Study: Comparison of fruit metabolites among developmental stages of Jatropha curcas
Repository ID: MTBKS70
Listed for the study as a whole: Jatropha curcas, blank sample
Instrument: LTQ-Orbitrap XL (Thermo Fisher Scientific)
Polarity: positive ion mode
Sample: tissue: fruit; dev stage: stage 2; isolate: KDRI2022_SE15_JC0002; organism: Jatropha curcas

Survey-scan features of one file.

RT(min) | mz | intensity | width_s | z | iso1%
9.19 | 193.070 | 1.3e5 | 79 | - | -
9.19 | 302.039 | 6.5e4 | 16 | - | -
9.22 | 281.008 | 8.2e4 | 64 | - | -
9.25 | 323.055 | 2.5e5 | 55 | - | -
9.25 | 287.980 | 1.3e5 | 49 | - | -
9.25 | 206.026 | 6.6e4 | 11 | - | -
9.27 | 145.513 | 1.0e5 | 31 | - | -
9.27 | 625.275 | 8.3e4 | 36 | - | -
9.30 | 136.507 | 1.4e5 | 45 | - | -
9.30 | 130.008 | 1.4e5 | 26 | - | -
9.30 | 227.164 | 7.2e4 | 146 | - | -
9.33 | 283.263 | 6.0e5 | 560 | 1 | 22
9.33 | 255.232 | 3.1e5 | 419 | - | -
9.33 | 130.086 | 3.0e5 | 24 | - | -
9.33 | 145.068 | 1.3e5 | 335 | - | -
9.33 | 267.268 | 1.3e5 | 327 | - | -
9.37 | 177.034 | 3.7e5 | 18 | - | -
9.40 | 134.987 | 2.0e5 | 28 | - | -
9.40 | 141.958 | 1.1e5 | 24 | - | -
9.40 | 201.993 | 9.9e4 | 28 | - | -
9.43 | 127.039 | 4.0e5 | 13 | - | -
9.43 | 122.126 | 2.0e5 | 290 | - | -
9.43 | 397.055 | 1.8e5 | 29 | - | -
9.46 | 309.021 | 1.4e5 | 28 | - | -
9.46 | 204.027 | 1.1e5 | 22 | - | -
9.46 | 218.060 | 1.0e5 | 28 | - | -
9.46 | 176.032 | 7.1e4 | 24 | - | -
9.46 | 179.013 | 6.9e4 | 26 | - | -
9.46 | 182.985 | 6.2e4 | 28 | - | -
9.49 | 177.034 | 3.7e5 | 9 | - | -
9.49 | 251.034 | 1.1e5 | 28 | - | -
9.49 | 235.175 | 6.4e4 | 25 | - | -
9.52 | 127.039 | 4.3e5 | 38 | - | -
9.52 | 607.207 | 2.7e5 | 9 | 1 | 24
9.52 | 624.234 | 2.0e5 | 9 | - | -
9.52 | 146.092 | 1.7e5 | 8 | - | -
9.55 | 348.070 | 2.4e5 | 7 | - | -
9.55 | 356.118 | 1.1e5 | 7 | - | -
9.55 | 219.134 | 9.7e4 | 9 | - | -
9.55 | 177.039 | 9.0e4 | 9 | - | -
9.59 | 133.032 | 6.2e5 | 5 | - | -
9.59 | 151.062 | 4.3e5 | 7 | - | -
9.59 | 522.203 | 4.2e5 | 7 | - | -
9.59 | 152.054 | 3.7e5 | 7 | - | -
9.59 | 104.053 | 2.6e5 | 7 | - | -
9.59 | 159.113 | 2.2e5 | 5 | - | -
9.59 | 148.097 | 2.2e5 | 7 | - | -
9.59 | 144.605 | 1.9e5 | 7 | - | -
9.59 | 231.097 | 1.9e5 | 5 | - | -
9.59 | 725.235 | 1.7e5 | 5 | - | -
9.59 | 325.113 | 1.7e5 | 7 | - | -
9.59 | 244.129 | 1.5e5 | 7 | - | -
9.59 | 162.112 | 1.3e5 | 7 | - | -
9.59 | 239.112 | 1.3e5 | 5 | - | -
9.59 | 290.134 | 1.2e5 | 17 | - | -
9.59 | 222.097 | 1.2e5 | 7 | - | -
9.59 | 378.150 | 1.2e5 | 7 | - | -
9.59 | 220.118 | 1.1e5 | 7 | - | -
9.59 | 148.043 | 1.0e5 | 7 | - | -
9.59 | 256.139 | 8.9e4 | 5 | - | -
9.59 | 129.055 | 8.4e4 | 9 | - | -
9.59 | 144.065 | 7.6e4 | 12 | - | -
9.59 | 348.140 | 7.3e4 | 13 | - | -
9.59 | 307.024 | 7.2e4 | 7 | - | -
9.61 | 187.108 | 5.9e5 | 9 | 1 | 5
9.61 | 189.123 | 5.3e5 | 7 | - | -
9.61 | 218.102 | 5.1e5 | 7 | - | -
9.61 | 463.167 | 4.5e5 | 5 | - | -
9.61 | 117.055 | 3.6e5 | 7 | - | -
9.61 | 175.108 | 3.3e5 | 7 | - | -
9.61 | 351.050 | 3.1e5 | 5 | - | -
9.61 | 168.065 | 2.5e5 | 7 | - | -
9.61 | 252.637 | 1.7e5 | 5 | - | -
9.61 | 147.065 | 1.5e5 | 7 | - | -
9.61 | 160.060 | 1.2e5 | 19 | - | -
9.61 | 342.085 | 1.0e5 | 5 | - | -
9.61 | 152.071 | 9.7e4 | 7 | - | -
9.61 | 174.118 | 7.7e4 | 5 | - | -
9.61 | 142.086 | 6.7e4 | 16 | - | -
9.64 | 187.024 | 4.8e5 | 7 | - | -
9.64 | 124.039 | 4.3e5 | 7 | - | -
9.64 | 169.013 | 2.3e5 | 5 | - | -
9.64 | 333.081 | 1.8e5 | 7 | - | -
9.64 | 113.023 | 1.6e5 | 9 | - | -
9.64 | 205.034 | 1.5e5 | 5 | - | -
9.64 | 328.089 | 1.4e5 | 7 | - | -
9.64 | 314.021 | 1.3e5 | 7 | - | -
9.64 | 227.016 | 1.1e5 | 9 | - | -
9.64 | 266.123 | 1.0e5 | 7 | - | -
9.64 | 246.145 | 7.8e4 | 8 | - | -
9.67 | 147.029 | 5.5e5 | 10 | - | -
9.67 | 407.043 | 4.2e5 | 12 | 1 | 17
9.67 | 402.087 | 3.4e5 | 10 | - | -
9.67 | 129.018 | 2.9e5 | 8 | - | -
9.67 | 157.013 | 2.4e5 | 8 | - | -
9.67 | 210.057 | 1.6e5 | 9 | 1 | 25
9.67 | 173.056 | 1.6e5 | 7 | - | -
9.67 | 423.017 | 9.4e4 | 10 | - | -
9.67 | 621.052 | 8.7e4 | 9 | - | -
9.70 | 385.061 | 5.0e5 | 10 | 1 | 16
9.70 | 404.034 | 4.2e5 | 9 | 2 | 24
9.70 | 438.980 | 2.7e5 | 12 | 1 | 15
9.70 | 500.048 | 2.5e5 | 7 | 2 | 31
9.70 | 238.092 | 2.2e5 | 10 | - | -
9.70 | 793.073 | 1.7e5 | 10 | 1 | 20
9.70 | 599.057 | 1.3e5 | 12 | - | -
9.70 | 407.030 | 1.3e5 | 12 | - | -
9.70 | 437.972 | 1.1e5 | 12 | - | -
9.70 | 631.007 | 1.0e5 | 10 | 1 | 22
9.70 | 346.124 | 7.4e4 | 8 | - | -
9.70 | 786.142 | 7.4e4 | 7 | - | -
9.70 | 278.572 | 6.6e4 | 9 | - | -
9.73 | 188.092 | 2.2e5 | 19 | - | -
9.73 | 210.056 | 1.4e5 | 14 | - | -
9.73 | 906.428 | 1.3e5 | 14 | 2 | 95
9.73 | 615.035 | 1.2e5 | 12 | - | -
9.73 | 807.062 | 7.0e4 | 12 | - | -
9.75 | 212.008 | 3.2e5 | 14 | - | -
9.75 | 206.102 | 1.4e5 | 17 | - | -
9.75 | 1103.702 | 8.4e4 | 272 | - | -
9.78 | 145.513 | 9.9e4 | 11 | - | -
9.78 | 589.082 | 8.3e4 | 19 | - | -
9.81 | 157.021 | 1.3e5 | 13 | - | -
9.81 | 612.606 | 7.9e4 | 11 | - | -
9.85 | 309.021 | 1.6e5 | 17 | - | -
9.85 | 397.055 | 1.4e5 | 13 | - | -
9.94 | 162.076 | 6.8e5 | 17 | 1 | 6
9.94 | 301.150 | 6.3e4 | 13 | - | -
9.97 | 177.034 | 4.1e5 | 17 | - | -
9.97 | 246.145 | 1.1e5 | 11 | - | -
9.97 | 201.992 | 1.0e5 | 104 | - | -
9.97 | 176.055 | 1.0e5 | 17 | - | -
10.00 | 171.149 | 4.9e5 | 356 | - | -
10.00 | 251.034 | 1.3e5 | 82 | - | -
10.00 | 143.039 | 6.9e4 | 106 | - | -
10.00 | 171.101 | 6.4e4 | 166 | - | -
10.03 | 215.139 | 1.8e5 | 17 | 1 | 14
10.03 | 141.958 | 1.3e5 | 144 | - | -
10.03 | 217.118 | 1.2e5 | 27 | - | -
10.03 | 239.112 | 6.3e4 | 11 | - | -
10.03 | 256.139 | 6.2e4 | 11 | - | -
10.07 | 177.034 | 4.2e5 | 13 | - | -
10.07 | 193.034 | 1.0e5 | 13 | - | -
10.07 | 245.077 | 6.3e4 | 15 | - | -
10.10 | 315.071 | 4.4e5 | 15 | 1 | 13
10.10 | 333.081 | 1.2e5 | 15 | - | -
10.16 | 1146.753 | 8.3e4 | 106 | - | -
10.16 | 1139.651 | 6.8e4 | 67 | - | -
10.16 | 411.700 | 6.4e4 | 26 | 2 | 56
10.16 | 120.023 | 6.4e4 | 115 | - | -
10.19 | 332.134 | 6.6e5 | 13 | 1 | 12
10.19 | 223.057 | 1.1e5 | 118 | - | -
10.26 | 170.081 | 3.5e5 | 15 | - | -
10.26 | 179.013 | 8.3e4 | 112 | - | -
10.29 | 127.039 | 4.3e5 | 32 | - | -
10.29 | 245.113 | 4.1e5 | 13 | 1 | 13
10.29 | 174.076 | 2.1e5 | 19 | - | -
10.29 | 195.063 | 9.3e4 | 107 | - | -
10.29 | 123.055 | 8.4e4 | 13 | - | -
10.29 | 436.342 | 7.5e4 | 106 | - | -
10.32 | 188.092 | 2.3e5 | 15 | - | -
10.32 | 176.055 | 9.8e4 | 13 | - | -
10.35 | 206.102 | 1.9e5 | 11 | - | -
10.38 | 130.008 | 1.6e5 | 167 | - | -
10.38 | 297.058 | 1.2e5 | 146 | - | -
10.38 | 131.052 | 1.1e5 | 318 | - | -
10.41 | 177.034 | 4.6e5 | 19 | - | -
10.41 | 218.060 | 1.5e5 | 122 | - | -
10.41 | 269.247 | 1.1e5 | 328 | - | -
10.41 | 249.206 | 7.2e4 | 251 | - | -
10.41 | 132.102 | 7.1e4 | 15 | - | -
10.44 | 130.050 | 3.2e5 | 37 | - | -
10.44 | 328.321 | 1.4e5 | 107 | 1 | 22
10.44 | 300.289 | 1.3e5 | 109 | - | -
10.44 | 219.134 | 1.3e5 | 19 | - | -
10.50 | 319.062 | 2.7e5 | 15 | 2 | 22
10.54 | 819.415 | 1.2e5 | 73 | - | -
10.54 | 307.092 | 8.2e4 | 9 | - | -
10.57 | 134.987 | 2.1e5 | 120 | - | -
10.57 | 269.161 | 1.6e5 | 19 | - | -
10.57 | 193.131 | 7.8e4 | 28 | - | -
10.57 | 125.986 | 7.6e4 | 107 | - | -
10.60 | 199.029 | 8.6e4 | 165 | - | -
10.66 | 113.034 | 4.7e5 | 9 | - | -
10.66 | 177.034 | 4.3e5 | 9 | - | -
10.66 | 175.024 | 9.1e4 | 17 | - | -
10.66 | 157.013 | 8.8e4 | 17 | - | -
10.72 | 1118.722 | 2.1e5 | 158 | 1 | 67
10.72 | 834.407 | 8.2e4 | 46 | - | -
10.72 | 1147.757 | 6.3e4 | 42 | 1 | 37
10.72 | 162.070 | 6.2e4 | 104 | - | -
10.75 | 811.918 | 4.1e5 | 321 | - | -
10.75 | 611.287 | 1.3e5 | 324 | - | -
10.75 | 171.040 | 6.6e4 | 12 | - | -
10.79 | 127.039 | 3.1e5 | 14 | - | -
10.79 | 269.081 | 1.5e5 | 102 | - | -
10.85 | 235.176 | 8.4e4 | 40 | - | -
10.85 | 235.185 | 7.1e4 | 34 | - | -
10.85 | 246.145 | 7.0e4 | 16 | - | -
10.85 | 253.216 | 6.2e4 | 250 | - | -
10.89 | 205.118 | 1.7e5 | 16 | - | -
10.89 | 1124.681 | 1.0e5 | 93 | - | -
10.99 | 489.146 | 1.5e5 | 20 | - | -
11.02 | 127.039 | 3.4e5 | 22 | - | -
11.02 | 171.534 | 7.2e4 | 14 | - | -
11.02 | 553.261 | 6.6e4 | 70 | - | -
11.05 | 361.064 | 7.3e4 | 36 | - | -
11.05 | 513.104 | 6.3e4 | 22 | - | -
11.09 | 219.134 | 2.0e5 | 14 | - | -
11.09 | 181.011 | 8.3e4 | 104 | - | -
11.09 | 264.071 | 7.7e4 | 18 | - | -
11.09 | 361.045 | 6.6e4 | 24 | - | -
11.12 | 551.853 | 1.0e5 | 66 | 2 | 45
11.12 | 119.107 | 9.4e4 | 166 | - | -
11.12 | 157.013 | 9.0e4 | 14 | - | -
11.12 | 175.024 | 8.4e4 | 16 | - | -
11.12 | 185.117 | 6.9e4 | 125 | - | -
11.15 | 132.102 | 6.2e5 | 16 | - | -
11.15 | 177.034 | 4.7e5 | 26 | - | -
11.19 | 250.153 | 7.1e4 | 14 | - | -
11.22 | 223.020 | 1.0e5 | 18 | - | -
11.25 | 551.351 | 1.7e5 | 142 | - | -
11.29 | 818.913 | 2.1e5 | 172 | - | -
11.32 | 177.034 | 4.8e5 | 8 | 1 | 6
11.32 | 188.091 | 1.4e5 | 12 | - | -
11.32 | 182.985 | 9.5e4 | 159 | - | -
11.32 | 141.091 | 6.9e4 | 64 | - | -
11.39 | 172.060 | 6.7e4 | 30 | - | -
11.42 | 232.129 | 1.2e5 | 12 | - | -
11.42 | 219.050 | 1.1e5 | 33 | - | -
11.42 | 812.419 | 1.1e5 | 210 | - | -
11.45 | 282.118 | 8.6e4 | 27 | - | -
11.48 | 177.034 | 4.0e5 | 35 | - | -
11.48 | 107.599 | 1.4e5 | 17 | - | -
11.48 | 254.087 | 1.2e5 | 33 | - | -
11.51 | 130.602 | 1.6e5 | 15 | - | -
11.51 | 159.113 | 6.6e4 | 11 | - | -
11.54 | 260.197 | 2.5e5 | 16 | 1 | 13
11.54 | 189.123 | 2.2e5 | 13 | - | -
11.54 | 264.071 | 1.2e5 | 9 | - | -
11.54 | 205.064 | 6.3e4 | 11 | - | -
11.57 | 260.160 | 1.6e5 | 13 | - | -
11.57 | 361.064 | 1.3e5 | 11 | - | -
11.57 | 421.121 | 7.6e4 | 12 | - | -
11.57 | 171.534 | 7.3e4 | 12 | - | -
11.60 | 513.104 | 3.5e5 | 7 | 1 | 20
11.60 | 190.071 | 3.1e5 | 11 | 1 | 7
11.60 | 315.040 | 1.8e5 | 11 | - | -
11.60 | 264.050 | 1.7e5 | 7 | - | -
11.60 | 233.149 | 1.7e5 | 13 | - | -
11.60 | 183.042 | 1.4e5 | 11 | - | -
11.60 | 757.174 | 1.1e5 | 7 | - | -
11.60 | 511.573 | 1.1e5 | 7 | - | -
11.60 | 133.049 | 1.1e5 | 11 | - | -
11.60 | 361.045 | 9.2e4 | 11 | - | -
11.60 | 386.085 | 8.9e4 | 7 | - | -
11.60 | 345.001 | 6.9e4 | 12 | - | -
11.60 | 246.074 | 6.7e4 | 11 | - | -
11.63 | 147.065 | 2.0e5 | 13 | - | -
11.63 | 129.055 | 8.5e4 | 18 | - | -
11.63 | 162.529 | 8.4e4 | 11 | - | -
11.63 | 139.050 | 6.6e4 | 13 | - | -
11.66 | 132.099 | 1.2e5 | 11 | - | -
11.66 | 132.099 | 9.6e4 | 9 | - | -
11.66 | 767.245 | 7.5e4 | 7 | - | -
11.66 | 387.061 | 7.4e4 | 11 | - | -
11.66 | 306.166 | 6.5e4 | 11 | - | -
11.69 | 784.271 | 1.2e5 | 7 | 1 | 32
11.69 | 749.234 | 6.7e4 | 7 | - | -
11.72 | 193.068 | 6.7e5 | 7 | 2 | 15
11.72 | 385.128 | 2.4e5 | 7 | - | -
11.72 | 132.100 | 1.9e5 | 6 | - | -
11.72 | 132.104 | 1.7e5 | 13 | - | -
11.72 | 304.150 | 9.7e4 | 18 | - | -
11.72 | 739.249 | 8.3e4 | 7 | - | -
11.72 | 235.185 | 7.9e4 | 16 | - | -
11.75 | 229.154 | 3.3e5 | 66 | - | -
11.75 | 188.121 | 7.0e4 | 9 | - | -
11.79 | 347.192 | 1.9e5 | 9 | - | -
11.79 | 512.160 | 1.6e5 | 24 | 1 | 19
11.79 | 165.054 | 1.3e5 | 6 | - | -
11.79 | 175.108 | 9.3e4 | 9 | - | -
11.79 | 314.144 | 7.9e4 | 9 | - | -
11.79 | 246.144 | 7.7e4 | 13 | - | -
11.79 | 276.101 | 7.4e4 | 9 | - | -
11.82 | 448.240 | 9.8e4 | 7 | - | -
11.82 | 310.139 | 9.5e4 | 9 | - | -
11.82 | 101.023 | 9.0e4 | 11 | - | -
11.82 | 441.081 | 8.5e4 | 9 | - | -
11.82 | 283.128 | 8.2e4 | 9 | - | -
11.82 | 119.034 | 7.9e4 | 11 | - | -
11.82 | 334.160 | 6.7e4 | 13 | - | -
11.82 | 235.021 | 6.4e4 | 17 | - | -
11.85 | 279.029 | 5.9e5 | 9 | 1 | 9
11.85 | 230.024 | 4.1e5 | 17 | - | -
11.85 | 321.076 | 4.0e5 | 9 | 1 | 8
11.85 | 249.055 | 2.8e5 | 17 | 1 | 12
11.85 | 165.054 | 2.1e5 | 9 | - | -
11.85 | 207.008 | 1.3e5 | 17 | - | -
11.85 | 261.018 | 1.1e5 | 9 | - | -
11.85 | 180.124 | 1.0e5 | 7 | - | -
11.85 | 213.979 | 1.0e5 | 13 | - | -
11.85 | 248.034 | 1.0e5 | 17 | - | -
11.85 | 297.039 | 9.2e4 | 13 | - | -
11.85 | 120.020 | 8.2e4 | 13 | - | -
11.85 | 587.940 | 8.1e4 | 13 | 3 | 65
11.85 | 339.086 | 6.7e4 | 9 | - | -
11.85 | 323.055 | 6.4e4 | 17 | - | -
11.85 | 295.078 | 6.4e4 | 15 | - | -
11.88 | 320.181 | 2.3e5 | 9 | 1 | 14
11.88 | 161.081 | 2.3e5 | 13 | - | -
11.88 | 188.997 | 8.4e4 | 15 | - | -
11.88 | 170.045 | 8.2e4 | 11 | - | -
11.88 | 297.108 | 7.1e4 | 9 | - | -
11.91 | 103.112 | 6.5e5 | 124 | - | -
11.91 | 188.055 | 6.0e5 | 17 | 1 | 7
11.91 | 260.160 | 2.7e5 | 9 | 1 | 13
11.91 | 247.165 | 1.4e5 | 7 | - | -
11.91 | 143.070 | 1.1e5 | 19 | - | -
11.94 | 276.155 | 1.3e5 | 11 | - | -
11.94 | 116.053 | 1.1e5 | 110 | - | -
11.94 | 213.148 | 8.2e4 | 177 | - | -
11.94 | 846.308 | 8.1e4 | 7 | - | -
11.94 | 199.133 | 8.0e4 | 149 | - | -
11.94 | 829.282 | 7.3e4 | 9 | - | -
11.97 | 247.129 | 4.8e5 | 9 | - | -
11.97 | 237.090 | 1.2e5 | 11 | - | -
11.97 | 166.035 | 1.1e5 | 682 | - | -
11.97 | 350.108 | 7.1e4 | 11 | - | -
11.97 | 385.255 | 7.0e4 | 7 | - | -
12.00 | 318.166 | 2.1e5 | 9 | - | -
12.00 | 258.145 | 2.0e5 | 11 | - | -
12.00 | 227.034 | 6.9e4 | 37 | - | -
12.03 | 233.149 | 4.4e5 | 9 | 1 | 12
12.03 | 177.034 | 3.8e5 | 30 | - | -
12.03 | 233.113 | 1.6e5 | 11 | - | -
12.03 | 430.156 | 9.8e4 | 9 | - | -
12.06 | 165.054 | 4.8e5 | 9 | 1 | 9
12.06 | 288.155 | 1.5e5 | 9 | - | -
12.06 | 136.076 | 1.4e5 | 9 | - | -
12.06 | 348.176 | 1.3e5 | 11 | - | -
12.06 | 235.177 | 9.4e4 | 13 | - | -
12.06 | 357.165 | 8.7e4 | 9 | - | -
12.06 | 446.151 | 7.3e4 | 9 | - | -
12.06 | 514.155 | 6.3e4 | 11 | - | -
12.09 | 330.118 | 2.2e5 | 9 | 1 | 16
12.09 | 269.081 | 1.4e5 | 37 | - | -
12.09 | 246.145 | 6.7e4 | 11 | - | -
12.12 | 300.107 | 9.5e4 | 12 | - | -
12.12 | 209.024 | 6.7e4 | 39 | - | -
12.15 | 376.171 | 8.1e4 | 9 | - | -
12.18 | 307.186 | 3.0e5 | 7 | - | -
12.18 | 464.176 | 2.3e5 | 9 | 1 | 17
12.18 | 229.118 | 1.3e5 | 11 | - | -
12.18 | 130.086 | 1.3e5 | 19 | - | -
12.18 | 132.066 | 1.2e5 | 16 | - | -
12.18 | 221.149 | 1.2e5 | 9 | - | -
12.18 | 132.107 | 9.1e4 | 12 | - | -
12.18 | 133.099 | 9.0e4 | 11 | - | -
12.18 | 132.096 | 7.7e4 | 9 | - | -
12.18 | 448.203 | 7.7e4 | 7 | - | -
12.18 | 132.094 | 6.9e4 | 7 | - | -
12.18 | 338.144 | 6.5e4 | 7 | - | -
12.18 | 248.132 | 6.4e4 | 9 | - | -
12.18 | 198.074 | 6.3e4 | 9 | - | -
12.21 | 315.071 | 6.7e5 | 12 | 1 | 15
12.21 | 206.102 | 5.1e5 | 9 | 1 | 7
12.21 | 333.081 | 2.7e5 | 11 | - | -
12.21 | 121.602 | 1.1e5 | 9 | - | -
12.21 | 163.595 | 1.1e5 | 9 | - | -
12.24 | 288.203 | 2.0e5 | 9 | - | -
12.24 | 419.213 | 1.7e5 | 9 | - | -
12.24 | 290.171 | 1.6e5 | 9 | - | -
12.24 | 164.074 | 1.5e5 | 10 | - | -
12.24 | 159.113 | 7.3e4 | 10 | - | -
12.27 | 512.160 | 2.2e5 | 9 | - | -
12.27 | 146.053 | 1.2e5 | 14 | - | -
12.27 | 798.287 | 8.5e4 | 12 | 1 | 30
12.27 | 991.334 | 6.9e4 | 9 | - | -
12.30 | 241.154 | 4.7e5 | 39 | 1 | 16
12.30 | 233.023 | 2.6e5 | 12 | - | -
12.30 | 233.113 | 7.9e4 | 21 | - | -
12.30 | 130.526 | 6.4e4 | 17 | - | -
12.30 | 349.071 | 6.2e4 | 12 | - | -
12.32 | 316.150 | 1.4e5 | 14 | - | -
12.32 | 317.182 | 6.8e4 | 14 | - | -
12.35 | 228.008 | 2.0e5 | 17 | - | -
12.35 | 268.128 | 8.2e4 | 7 | - | -
12.35 | 247.039 | 8.1e4 | 19 | - | -
12.35 | 215.102 | 7.6e4 | 14 | - | -
12.38 | 608.241 | 1.1e5 | 7 | - | -
12.38 | 500.209 | 1.0e5 | 7 | - | -
12.38 | 762.231 | 9.0e4 | 10 | - | -
12.38 | 658.380 | 7.1e4 | 10 | 1 | 33
12.41 | 136.061 | 5.7e5 | 10 | - | -
12.41 | 268.098 | 3.6e5 | 10 | - | -
12.41 | 268.096 | 3.0e5 | 9 | - | -
12.41 | 253.128 | 3.0e5 | 14 | 1 | 16
12.41 | 270.154 | 2.1e5 | 12 | - | -
12.41 | 303.166 | 1.1e5 | 9 | - | -
